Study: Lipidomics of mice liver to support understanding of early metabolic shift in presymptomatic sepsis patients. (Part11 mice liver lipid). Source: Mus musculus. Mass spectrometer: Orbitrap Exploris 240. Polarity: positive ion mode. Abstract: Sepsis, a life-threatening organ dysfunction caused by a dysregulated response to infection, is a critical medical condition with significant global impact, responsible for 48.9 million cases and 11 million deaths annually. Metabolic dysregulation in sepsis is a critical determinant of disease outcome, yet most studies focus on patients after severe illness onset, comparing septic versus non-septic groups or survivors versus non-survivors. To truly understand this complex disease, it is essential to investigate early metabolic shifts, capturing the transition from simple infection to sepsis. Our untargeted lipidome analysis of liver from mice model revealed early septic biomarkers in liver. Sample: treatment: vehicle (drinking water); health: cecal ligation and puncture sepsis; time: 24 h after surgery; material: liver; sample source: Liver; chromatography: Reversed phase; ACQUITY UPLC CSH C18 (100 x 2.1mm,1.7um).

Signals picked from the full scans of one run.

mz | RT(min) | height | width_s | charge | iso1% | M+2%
806.584 | 14.37 | 3.4e5 | 5 | - | - | -
1334.208 | 14.37 | 3.1e5 | 3 | 1 | 123 | -
755.588 | 14.37 | 2.9e5 | 3 | - | - | -
753.060 | 14.37 | 2.2e5 | 11 | - | - | -
955.758 | 14.37 | 2.1e5 | 10 | - | - | -
731.534 | 14.37 | 1.9e5 | 4 | - | - | -
951.804 | 14.37 | 1.9e5 | 14 | - | - | -
1270.251 | 14.38 | 8.7e5 | 7 | 1 | 61 | 32
829.717 | 14.38 | 3.6e5 | 9 | - | - | -
892.244 | 14.38 | 3.5e5 | 3 | - | - | -
774.273 | 14.38 | 3.2e5 | 4 | - | - | -
712.645 | 14.38 | 2.3e5 | 7 | - | - | -
639.659 | 14.38 | 1.6e5 | 20 | - | - | -
978.832 | 14.38 | 1.6e5 | 5 | - | - | -
681.688 | 14.39 | 1.2e6 | 4 | 1 | 46 | -
812.696 | 14.39 | 7.2e5 | 4 | 1 | 51 | -
834.679 | 14.39 | 5.9e5 | 3 | 1 | 47 | 24
894.244 | 14.39 | 2.6e5 | 4 | - | - | -
680.667 | 14.39 | 2.6e5 | 3 | - | - | -
811.102 | 14.39 | 1.7e5 | 8 | - | - | -
706.567 | 14.39 | 1.7e5 | 3 | - | - | -
660.569 | 14.40 | 1.5e6 | 5 | 1 | 43 | 13
1384.289 | 14.40 | 5.5e5 | 29 | - | - | -
667.670 | 14.40 | 3.6e5 | 3 | 1 | 52 | -
807.589 | 14.40 | 2.1e5 | 6 | - | - | -
692.619 | 14.40 | 1.8e5 | 3 | - | - | -
1479.243 | 14.40 | 1.7e5 | 17 | - | - | -
934.345 | 14.41 | 9.6e5 | 4 | 1 | 82 | 76
671.561 | 14.41 | 2.5e5 | 3 | - | - | -
1206.292 | 14.42 | 5.1e5 | 9 | 1 | 106 | -
1262.354 | 14.42 | 1.6e5 | 3 | - | - | -
1266.262 | 14.43 | 7.8e5 | 14 | 1 | 113 | -
712.579 | 14.43 | 7.2e5 | 5 | 1 | 54 | 19
906.259 | 14.43 | 3.5e5 | 3 | 1 | 88 | 82
1263.358 | 14.43 | 2.7e5 | 7 | 1 | 88 | 63
369.352 | 14.43 | 2.2e5 | 4 | - | - | -
724.536 | 14.43 | 1.6e5 | 7 | - | - | -
1410.417 | 14.44 | 1.3e6 | 5 | 1 | 128 | -
1056.275 | 14.44 | 1.1e6 | 5 | 1 | 95 | 77
288.922 | 14.44 | 7.4e5 | 208 | - | - | -
1409.409 | 14.44 | 6.2e5 | 5 | - | - | -
1389.310 | 14.44 | 5.4e5 | 3 | 1 | 116 | -
1370.602 | 14.44 | 5.0e5 | 3 | - | - | -
1369.164 | 14.44 | 4.4e5 | 3 | 1 | 123 | 77
1395.398 | 14.44 | 3.6e5 | 4 | - | - | -
1368.164 | 14.44 | 2.8e5 | 3 | - | - | -
1334.342 | 14.44 | 2.0e5 | 3 | 1 | 89 | -
1478.242 | 14.44 | 1.9e5 | 20 | - | - | -
299.062 | 14.44 | 1.8e5 | 7 | - | - | -
674.645 | 14.44 | 1.7e5 | 3 | - | - | -
1370.207 | 14.45 | 3.9e5 | 3 | - | - | -
1385.288 | 14.45 | 3.8e5 | 28 | - | - | -
685.436 | 14.45 | 3.0e5 | 9 | - | - | -
696.628 | 14.45 | 2.4e5 | 5 | - | - | -
759.226 | 14.45 | 2.1e5 | 22 | - | - | -
356.909 | 14.45 | 1.9e5 | 46 | - | - | -
1372.206 | 14.45 | 1.8e5 | 3 | - | - | -
665.499 | 14.45 | 1.8e5 | 7 | - | - | -
743.547 | 14.45 | 1.7e5 | 6 | - | - | -
720.874 | 14.45 | 1.6e5 | 5 | - | - | -
304.896 | 14.46 | 1.6e5 | 10 | - | - | -
569.434 | 14.48 | 3.5e5 | 8 | 1 | 33 | -
592.676 | 14.52 | 1.2e6 | 4 | 1 | 47 | 11
723.734 | 14.54 | 8.5e5 | 5 | 1 | 53 | 14
758.607 | 14.54 | 2.9e5 | 4 | 1 | 48 | -
830.699 | 14.54 | 2.3e5 | 5 | 1 | 49 | -
681.483 | 14.54 | 2.3e5 | 12 | - | - | -
688.600 | 14.54 | 2.0e5 | 5 | 1 | 65 | -
1357.315 | 14.54 | 1.9e5 | 16 | - | - | -
922.769 | 14.54 | 1.9e5 | 7 | - | - | -
906.259 | 14.55 | 1.5e6 | 3 | 1 | 87 | 59
525.463 | 14.55 | 1.3e6 | 7 | 1 | 31 | -
1071.909 | 14.55 | 7.5e5 | 5 | 1 | 73 | 30
563.422 | 14.55 | 6.8e5 | 5 | 1 | 39 | -
1322.322 | 14.55 | 5.2e5 | 7 | 1 | 116 | -
547.449 | 14.55 | 4.5e5 | 4 | 1 | 49 | -
962.322 | 14.55 | 3.6e5 | 3 | 1 | 63 | 70
661.538 | 14.55 | 1.8e5 | 15 | 1 | 59 | -
591.496 | 14.55 | 1.7e5 | 7 | - | - | -
1087.880 | 14.55 | 1.7e5 | 4 | - | - | -
201.164 | 14.56 | 1.2e6 | 4 | - | - | -
227.180 | 14.56 | 6.4e5 | 4 | - | - | -
202.167 | 14.56 | 3.0e5 | 4 | - | - | -
214.172 | 14.56 | 2.8e5 | 3 | - | - | -
241.195 | 14.56 | 2.1e5 | 3 | - | - | -
839.624 | 14.56 | 1.8e5 | 5 | - | - | -
628.551 | 14.56 | 1.6e5 | 5 | - | - | -
202.078 | 14.57 | 1.9e6 | 5 | 1 | 11 | -
624.629 | 14.57 | 6.2e5 | 4 | 1 | 42 | -
549.507 | 14.57 | 4.8e5 | 7 | 1 | 25 | -
203.086 | 14.57 | 4.4e5 | 5 | - | - | -
890.319 | 14.57 | 4.4e5 | 3 | 1 | 87 | 70
646.611 | 14.57 | 3.0e5 | 5 | - | - | -
268.219 | 14.57 | 2.4e5 | 8 | - | - | -
1358.314 | 14.57 | 2.2e5 | 9 | 1 | 64 | 46
424.897 | 14.57 | 1.7e5 | 55 | - | - | -
1217.403 | 14.59 | 7.9e5 | 3 | 1 | 85 | 71
1216.401 | 14.59 | 6.2e5 | 3 | - | - | -
1230.406 | 14.59 | 5.8e5 | 4 | 1 | 91 | 70
1209.296 | 14.59 | 5.5e5 | 5 | 1 | 67 | 45
1229.401 | 14.59 | 3.2e5 | 3 | - | - | -
523.451 | 14.59 | 2.0e5 | 6 | - | - | -
267.211 | 14.59 | 1.8e5 | 3 | - | - | -
589.438 | 14.60 | 1.6e5 | 5 | - | - | -
1356.320 | 14.60 | 1.6e5 | 6 | - | - | -
1206.301 | 14.61 | 8.2e5 | 5 | 1 | 81 | 71
1262.367 | 14.61 | 3.9e5 | 5 | 1 | 95 | 99
735.735 | 14.61 | 2.5e5 | 3 | 1 | 61 | -
1260.377 | 14.61 | 2.0e5 | 3 | 1 | 116 | -
662.645 | 14.62 | 5.7e5 | 4 | 1 | 48 | -
684.627 | 14.62 | 5.7e5 | 3 | 1 | 47 | -
1205.314 | 14.62 | 5.1e5 | 4 | - | - | -
550.475 | 14.62 | 5.1e5 | 4 | 1 | 47 | -
1204.313 | 14.62 | 4.1e5 | 4 | - | - | -
569.434 | 14.63 | 2.5e5 | 5 | 1 | 30 | -
674.585 | 14.64 | 4.3e5 | 4 | 1 | 52 | -
709.718 | 14.65 | 1.2e6 | 5 | 1 | 48 | 12
618.619 | 14.65 | 1.1e6 | 4 | 1 | 42 | 10
695.703 | 14.65 | 2.2e5 | 4 | 1 | 60 | -
1056.277 | 14.65 | 2.1e5 | 4 | 1 | 96 | 103
1470.429 | 14.66 | 1.1e6 | 4 | 1 | 144 | -
1484.434 | 14.66 | 7.0e5 | 4 | 1 | 125 | -
1444.640 | 14.66 | 2.6e5 | 3 | - | - | -
1416.277 | 14.66 | 1.9e5 | 32 | 1 | 119 | -
781.582 | 14.66 | 1.6e5 | 13 | - | - | -
1498.465 | 14.67 | 1.5e6 | 4 | 1 | 123 | -
1483.427 | 14.67 | 3.6e5 | 4 | - | - | -
1418.276 | 14.67 | 3.3e5 | 15 | 1 | 76 | 46
1463.329 | 14.67 | 3.1e5 | 4 | 1 | 121 | -
1444.215 | 14.67 | 2.5e5 | 3 | - | - | -
1469.423 | 14.67 | 2.1e5 | 4 | - | - | -
1442.167 | 14.67 | 1.8e5 | 3 | 1 | 133 | -
1144.347 | 14.73 | 1.2e6 | 3 | 1 | 109 | 105
904.760 | 14.74 | 1.7e5 | 6 | 1 | 62 | -
967.263 | 14.74 | 1.6e5 | 3 | 1 | 78 | -
1008.364 | 14.75 | 7.2e5 | 3 | 1 | 83 | 77
847.293 | 14.75 | 1.7e5 | 4 | - | - | -
1272.128 | 14.76 | 1.3e6 | 3 | 1 | 90 | 39
607.566 | 14.76 | 9.8e5 | 4 | 1 | 40 | 11
684.651 | 14.76 | 8.3e5 | 4 | 1 | 45 | 11
670.635 | 14.76 | 6.5e5 | 4 | 1 | 47 | -
715.546 | 14.76 | 4.6e5 | 4 | 1 | 42 | -
341.305 | 14.76 | 4.1e5 | 4 | - | - | -
698.666 | 14.76 | 3.4e5 | 4 | 1 | 58 | -
625.577 | 14.76 | 2.2e5 | 4 | 1 | 32 | -
705.518 | 14.76 | 1.9e5 | 7 | 1 | 53 | -
846.292 | 14.76 | 1.7e5 | 4 | - | - | -
798.639 | 14.83 | 4.3e5 | 5 | 1 | 60 | -
1304.421 | 14.83 | 4.0e5 | 3 | 1 | 109 | 91
1303.420 | 14.83 | 3.0e5 | 3 | - | - | -
908.791 | 14.83 | 2.0e5 | 16 | 1 | 72 | -
707.740 | 14.83 | 1.8e5 | 3 | - | - | -
803.591 | 14.83 | 1.6e5 | 11 | 1 | 46 | -
1319.456 | 14.84 | 1.3e6 | 3 | 1 | 105 | 78
1318.455 | 14.84 | 9.8e5 | 4 | - | - | -
802.389 | 14.84 | 4.0e5 | 3 | 1 | 32 | -
1325.323 | 14.84 | 3.2e5 | 6 | - | - | -
1290.417 | 14.84 | 3.0e5 | 4 | 1 | 110 | 105
1368.182 | 14.84 | 2.0e5 | 3 | 1 | 103 | -
269.226 | 14.85 | 6.1e5 | 5 | 1 | 19 | -
1458.231 | 14.85 | 3.2e5 | 11 | 1 | 143 | -
676.662 | 14.85 | 2.9e5 | 4 | 1 | 59 | -
698.641 | 14.85 | 2.4e5 | 4 | 1 | 51 | -
538.474 | 14.85 | 2.4e5 | 4 | 1 | 43 | -
657.582 | 14.86 | 1.7e5 | 5 | 1 | 49 | -
980.278 | 14.87 | 7.7e5 | 4 | 1 | 94 | 84
738.617 | 14.87 | 6.1e5 | 4 | 1 | 56 | 24
1279.334 | 14.87 | 3.3e5 | 3 | 1 | 98 | 83
684.614 | 14.87 | 2.9e5 | 19 | - | - | -
1278.331 | 14.87 | 2.5e5 | 4 | - | - | -
688.601 | 14.88 | 1.1e6 | 5 | 1 | 45 | 18
709.719 | 14.88 | 5.7e5 | 5 | 1 | 56 | -
695.703 | 14.90 | 1.8e5 | 3 | 1 | 58 | -
1358.310 | 14.90 | 1.7e5 | 9 | - | - | -
964.338 | 14.91 | 2.4e5 | 3 | 1 | 81 | 83
1371.214 | 14.91 | 1.5e5 | 3 | 1 | 94 | -
740.221 | 14.92 | 2.0e5 | 11 | - | - | -
828.650 | 14.92 | 1.6e5 | 3 | - | - | -
760.645 | 14.92 | 1.6e5 | 5 | - | - | -
732.617 | 14.93 | 9.1e5 | 6 | 1 | 48 | 17
788.677 | 14.93 | 4.7e5 | 20 | 1 | 55 | -
1364.278 | 14.93 | 2.8e5 | 4 | 1 | 89 | -
1308.216 | 14.94 | 6.7e5 | 5 | 1 | 117 | -
786.700 | 14.94 | 3.9e5 | 7 | 1 | 53 | -
753.545 | 14.94 | 3.6e5 | 7 | 1 | 58 | 35
757.648 | 14.94 | 2.8e5 | 7 | - | - | -
800.716 | 14.95 | 4.6e5 | 7 | 1 | 59 | 18
1146.327 | 14.95 | 1.6e5 | 7 | 1 | 106 | 93
841.690 | 14.96 | 1.0e6 | 3 | 1 | 35 | -
819.618 | 14.96 | 7.4e5 | 4 | - | - | -
816.602 | 14.96 | 5.8e5 | 4 | - | - | -
794.620 | 14.96 | 4.2e5 | 5 | - | - | -
793.613 | 14.96 | 2.4e5 | 5 | - | - | -
1218.366 | 14.97 | 6.7e5 | 4 | 1 | 119 | -
832.573 | 14.97 | 2.4e5 | 3 | - | - | -
687.569 | 15.02 | 2.0e5 | 3 | - | - | -
1082.383 | 15.03 | 5.8e5 | 3 | 1 | 88 | 90
954.263 | 15.03 | 1.9e5 | 3 | - | - | -
1400.266 | 15.04 | 3.3e5 | 15 | 1 | 79 | 71
652.661 | 15.05 | 2.9e5 | 4 | - | - | -
709.516 | 15.05 | 2.7e5 | 21 | - | - | -
470.369 | 15.05 | 2.0e5 | 33 | - | - | -
776.233 | 15.05 | 1.9e5 | 6 | - | - | -
602.447 | 15.05 | 1.8e5 | 9 | - | - | -
598.452 | 15.05 | 1.7e5 | 6 | - | - | -
1392.473 | 15.06 | 9.6e5 | 3 | 1 | 113 | -
826.669 | 15.06 | 7.5e5 | 5 | 1 | 68 | -
853.681 | 15.06 | 7.4e5 | 7 | - | - | -
371.101 | 15.06 | 6.0e5 | 6 | - | - | -
906.774 | 15.06 | 2.9e5 | 6 | - | - | -
278.893 | 15.06 | 2.8e5 | 48 | - | - | -
203.166 | 15.06 | 2.3e5 | 4 | - | - | -
523.378 | 15.06 | 2.2e5 | 3 | - | - | -
848.516 | 15.06 | 2.2e5 | 16 | - | - | -
1043.275 | 15.06 | 2.2e5 | 5 | - | - | -
755.222 | 15.06 | 1.8e5 | 7 | - | - | -
418.880 | 15.06 | 1.7e5 | 6 | - | - | -
237.112 | 15.06 | 1.7e5 | 4 | - | - | -
513.322 | 15.06 | 1.7e5 | 5 | - | - | -
857.552 | 15.06 | 1.7e5 | 4 | - | - | -
716.523 | 15.06 | 1.6e5 | 6 | - | - | -
600.557 | 15.06 | 1.6e5 | 7 | - | - | -
838.670 | 15.07 | 2.0e6 | 4 | - | - | -
203.086 | 15.07 | 6.9e5 | 4 | - | - | -
882.733 | 15.07 | 5.6e5 | 5 | 1 | 71 | -
713.550 | 15.07 | 4.2e5 | 3 | - | - | -
885.599 | 15.07 | 4.1e5 | 4 | - | - | -
1399.267 | 15.07 | 3.8e5 | 14 | - | - | -
896.749 | 15.07 | 3.8e5 | 4 | - | - | -
535.379 | 15.07 | 3.3e5 | 4 | - | - | -
614.484 | 15.07 | 3.1e5 | 13 | - | - | -
603.441 | 15.07 | 2.8e5 | 4 | - | - | -
645.488 | 15.07 | 2.7e5 | 4 | - | - | -
740.555 | 15.07 | 2.6e5 | 5 | - | - | -
432.280 | 15.07 | 2.6e5 | 9 | - | - | -
1339.307 | 15.07 | 2.4e5 | 5 | 1 | 83 | -
819.567 | 15.07 | 2.3e5 | 4 | - | - | -
426.343 | 15.07 | 2.3e5 | 8 | - | - | -
744.453 | 15.07 | 2.2e5 | 5 | - | - | -
227.448 | 15.07 | 2.0e5 | 3 | - | - | -
441.300 | 15.07 | 2.0e5 | 5 | - | - | -
509.363 | 15.07 | 2.0e5 | 4 | - | - | -
1379.443 | 15.07 | 1.9e5 | 5 | - | - | -
350.893 | 15.07 | 1.9e5 | 15 | - | - | -
893.545 | 15.07 | 1.8e5 | 7 | - | - | -
440.358 | 15.08 | 3.1e5 | 7 | - | - | -
558.422 | 15.08 | 2.3e5 | 22 | - | - | -
1398.267 | 15.08 | 2.2e5 | 14 | - | - | -
716.436 | 15.08 | 2.2e5 | 7 | - | - | -
731.537 | 15.08 | 2.1e5 | 7 | 1 | 69 | -
521.328 | 15.08 | 1.9e5 | 6 | - | - | -
892.542 | 15.08 | 1.9e5 | 13 | - | - | -
702.214 | 15.08 | 1.8e5 | 7 | - | - | -
701.859 | 15.08 | 1.7e5 | 6 | - | - | -
399.253 | 15.08 | 1.7e5 | 3 | - | - | -
543.340 | 15.09 | 2.1e5 | 8 | - | - | -
664.661 | 15.11 | 2.9e5 | 9 | - | - | -
1353.349 | 15.11 | 2.3e5 | 3 | 1 | 116 | -
926.759 | 15.12 | 5.0e5 | 4 | 1 | 82 | 28
875.652 | 15.12 | 4.1e5 | 4 | 1 | 57 | -
793.613 | 15.12 | 2.0e5 | 3 | - | - | -
912.742 | 15.12 | 1.8e5 | 3 | - | - | -
686.644 | 15.12 | 1.7e5 | 3 | - | - | -
891.627 | 15.12 | 1.6e5 | 3 | 1 | 72 | -
552.490 | 15.13 | 9.4e5 | 4 | 1 | 43 | 11
871.695 | 15.13 | 3.1e5 | 3 | 1 | 33 | -
1249.250 | 15.13 | 2.0e5 | 5 | 1 | 107 | -
1054.297 | 15.16 | 4.9e5 | 4 | 1 | 105 | 95
1440.991 | 15.17 | 9.1e5 | 5 | 1 | 86 | 42
1445.945 | 15.17 | 3.3e5 | 4 | 1 | 83 | 43
941.778 | 15.18 | 1.9e5 | 8 | 1 | 55 | -
990.773 | 15.18 | 1.6e5 | 3 | 2 | 126 | -
757.649 | 15.20 | 5.0e5 | 4 | - | - | -
936.822 | 15.20 | 2.7e5 | 7 | 1 | 63 | 27
1038.356 | 15.20 | 1.8e5 | 3 | 1 | 96 | 61
1471.960 | 15.21 | 1.6e6 | 5 | 1 | 97 | 47
1449.980 | 15.21 | 1.1e6 | 4 | 1 | 82 | 41
1493.939 | 15.21 | 4.3e5 | 5 | 1 | 83 | 37
1293.385 | 15.21 | 4.3e5 | 4 | 1 | 117 | 96
1292.385 | 15.21 | 3.3e5 | 4 | - | - | -
675.592 | 15.21 | 3.0e5 | 4 | 1 | 50 | -
760.675 | 15.21 | 2.6e5 | 7 | - | - | -
599.503 | 15.21 | 2.5e5 | 4 | - | - | -
670.635 | 15.21 | 2.3e5 | 4 | 1 | 43 | -
710.395 | 15.21 | 2.0e5 | 7 | 1 | 33 | -
992.884 | 15.21 | 2.0e5 | 4 | 1 | 84 | -
1487.930 | 15.21 | 2.0e5 | 4 | 1 | 99 | 52
740.676 | 15.21 | 1.7e5 | 6 | 1 | 45 | -
964.852 | 15.21 | 1.6e5 | 4 | 1 | 64 | -
826.671 | 15.23 | 2.9e5 | 4 | 1 | 58 | -
841.247 | 15.24 | 3.0e5 | 3 | 2 | 162 | -
966.756 | 15.26 | 2.1e5 | 4 | 1 | 76 | -
1466.492 | 15.27 | 5.8e5 | 4 | 1 | 127 | -
1493.023 | 15.27 | 2.8e5 | 5 | 1 | 74 | 41
971.710 | 15.27 | 1.8e5 | 3 | 1 | 68 | -
1452.458 | 15.28 | 2.0e5 | 4 | 1 | 122 | 99
708.629 | 15.28 | 1.8e5 | 4 | 1 | 52 | -
1156.402 | 15.30 | 3.4e5 | 3 | 1 | 97 | 97
712.645 | 15.31 | 2.6e5 | 13 | 1 | 43 | -
916.740 | 15.32 | 1.7e5 | 5 | 1 | 81 | -
942.754 | 15.36 | 5.6e5 | 6 | 1 | 76 | 28
947.711 | 15.36 | 3.9e5 | 6 | 1 | 69 | 21
998.816 | 15.36 | 2.2e5 | 7 | 1 | 70 | 24
963.684 | 15.37 | 3.9e5 | 5 | 1 | 71 | 30
870.696 | 15.38 | 4.6e5 | 5 | 1 | 63 | 19
926.760 | 15.38 | 4.3e5 | 5 | 1 | 76 | 27
875.652 | 15.38 | 2.2e5 | 5 | 1 | 54 | -
992.772 | 15.40 | 8.5e5 | 4 | 1 | 70 | 25
1013.699 | 15.40 | 5.6e5 | 4 | 1 | 72 | 36
997.727 | 15.40 | 5.0e5 | 4 | 1 | 72 | 24
1048.835 | 15.40 | 2.1e5 | 4 | 1 | 68 | -
1034.819 | 15.40 | 1.9e5 | 5 | 1 | 70 | -
1020.801 | 15.40 | 1.7e5 | 4 | 1 | 75 | -
878.757 | 15.41 | 1.2e6 | 3 | 2 | 126 | -
878.256 | 15.41 | 6.2e5 | 4 | - | - | -
1367.404 | 15.41 | 2.4e5 | 3 | 1 | 116 | 103
1443.006 | 15.41 | 2.3e5 | 6 | 1 | 92 | 42
1366.403 | 15.41 | 1.7e5 | 3 | - | - | -
1129.316 | 15.42 | 4.2e5 | 4 | 1 | 95 | 60
1128.315 | 15.42 | 3.4e5 | 4 | - | - | -
1469.022 | 15.43 | 1.6e6 | 5 | 1 | 88 | 42
1473.976 | 15.43 | 5.1e5 | 5 | 1 | 92 | 49
1451.996 | 15.43 | 2.2e5 | 4 | 1 | 94 | 46
1484.449 | 15.46 | 1.5e6 | 4 | - | - | -
623.002 | 15.46 | 1.6e5 | 4 | 2 | 94 | -
1495.039 | 15.47 | 1.6e5 | 5 | 1 | 76 | 29
1230.421 | 15.52 | 2.4e5 | 4 | 1 | 120 | -
968.770 | 15.53 | 8.2e5 | 5 | 1 | 66 | 25
989.699 | 15.53 | 5.9e5 | 5 | 1 | 72 | 30
973.726 | 15.53 | 5.0e5 | 5 | 1 | 66 | 27
842.723 | 15.53 | 3.1e5 | 7 | 1 | 67 | 24
1024.832 | 15.53 | 2.4e5 | 4 | 1 | 77 | 29
847.678 | 15.53 | 1.9e5 | 7 | 1 | 51 | -
994.787 | 15.53 | 1.8e5 | 4 | 1 | 85 | -
996.799 | 15.53 | 1.8e5 | 5 | 1 | 73 | -
1010.817 | 15.53 | 1.6e5 | 5 | 1 | 65 | -
481.413 | 15.56 | 1.8e5 | 4 | 2 | 67 | -
915.265 | 15.57 | 1.4e6 | 3 | 2 | 155 | -
868.739 | 15.57 | 1.1e6 | 5 | 1 | 63 | 30
892.739 | 15.57 | 7.6e5 | 5 | 1 | 60 | -
873.694 | 15.57 | 7.5e5 | 5 | 1 | 54 | -
889.668 | 15.57 | 6.4e5 | 5 | 1 | 57 | 26
913.668 | 15.57 | 5.7e5 | 4 | 1 | 62 | -
897.697 | 15.57 | 5.4e5 | 5 | 1 | 55 | -
919.263 | 15.57 | 3.3e5 | 3 | 1 | 21 | -
948.799 | 15.57 | 2.6e5 | 7 | 1 | 66 | -
910.786 | 15.57 | 2.2e5 | 5 | 1 | 66 | -
934.786 | 15.57 | 1.8e5 | 4 | 1 | 56 | -
961.810 | 15.58 | 3.1e5 | 8 | 1 | 56 | -
924.801 | 15.60 | 4.0e5 | 7 | 1 | 65 | 24
915.683 | 15.61 | 1.2e6 | 5 | 1 | 59 | 26
923.710 | 15.61 | 1.1e6 | 5 | 1 | 59 | -
950.817 | 15.61 | 1.1e6 | 5 | 1 | 69 | 23
939.684 | 15.61 | 9.8e5 | 6 | 1 | 67 | -
936.801 | 15.61 | 5.1e5 | 4 | 1 | 73 | 25
922.786 | 15.61 | 5.1e5 | 5 | 1 | 62 | -
921.768 | 15.61 | 2.1e5 | 6 | - | - | -
1441.422 | 15.61 | 1.7e5 | 3 | 1 | 118 | -
899.710 | 15.62 | 1.5e6 | 5 | 1 | 66 | 21
960.802 | 15.62 | 3.6e5 | 5 | - | - | -
972.801 | 15.64 | 1.2e6 | 4 | 1 | 73 | -
986.817 | 15.64 | 1.2e6 | 4 | 1 | 78 | 33
1203.334 | 15.64 | 4.0e5 | 4 | 1 | 69 | 52
1202.334 | 15.64 | 2.7e5 | 5 | - | - | -
830.724 | 15.64 | 2.7e5 | 4 | 1 | 55 | -
835.678 | 15.64 | 2.0e5 | 5 | 1 | 54 | -
1471.037 | 15.65 | 3.4e5 | 5 | 1 | 72 | 41
880.717 | 15.67 | 1.4e6 | 4 | 1 | 61 | 23
936.780 | 15.67 | 8.5e5 | 3 | 1 | 67 | 25
885.673 | 15.67 | 7.2e5 | 4 | 1 | 70 | 21
922.768 | 15.67 | 4.3e5 | 3 | - | - | -
901.648 | 15.67 | 3.5e5 | 5 | 1 | 63 | 25
968.770 | 15.68 | 9.2e5 | 4 | 1 | 67 | -
994.786 | 15.68 | 5.6e5 | 5 | 1 | 69 | -
973.725 | 15.68 | 5.5e5 | 4 | 1 | 70 | -
989.700 | 15.68 | 5.5e5 | 4 | 1 | 81 | 58
908.748 | 15.68 | 3.9e5 | 4 | 1 | 68 | -
1024.831 | 15.68 | 3.2e5 | 4 | 1 | 74 | -
999.742 | 15.68 | 3.0e5 | 4 | 1 | 74 | -
1010.816 | 15.68 | 2.1e5 | 4 | 1 | 69 | -
752.634 | 15.70 | 4.2e5 | 4 | 1 | 63 | 17
1015.714 | 15.70 | 3.7e5 | 5 | 1 | 70 | -
740.676 | 15.70 | 2.6e5 | 9 | 1 | 51 | 20
952.274 | 15.72 | 1.4e6 | 4 | 2 | 170 | -
1304.440 | 15.72 | 1.8e5 | 3 | 1 | 126 | 100
906.754 | 15.74 | 1.9e5 | 5 | 1 | 65 | -
792.706 | 15.75 | 1.9e5 | 7 | 1 | 62 | -
941.699 | 15.77 | 1.7e6 | 5 | 1 | 67 | -
976.833 | 15.77 | 1.3e6 | 5 | 1 | 70 | 26
948.800 | 15.77 | 8.5e5 | 5 | 1 | 61 | -
962.817 | 15.77 | 7.3e5 | 5 | 1 | 73 | -
818.723 | 15.77 | 3.8e5 | 9 | 1 | 57 | 23
823.678 | 15.77 | 2.4e5 | 8 | 1 | 53 | -
874.782 | 15.78 | 2.4e5 | 11 | 1 | 44 | -
899.710 | 15.80 | 1.3e6 | 5 | 1 | 65 | -
951.817 | 15.80 | 5.7e5 | 11 | - | - | -
637.017 | 15.80 | 2.3e5 | 4 | 2 | 52 | -
997.803 | 15.80 | 1.6e5 | 6 | 1 | 97 | -
849.694 | 15.81 | 1.9e6 | 5 | 1 | 54 | 17
865.669 | 15.81 | 1.1e6 | 5 | 1 | 59 | 25
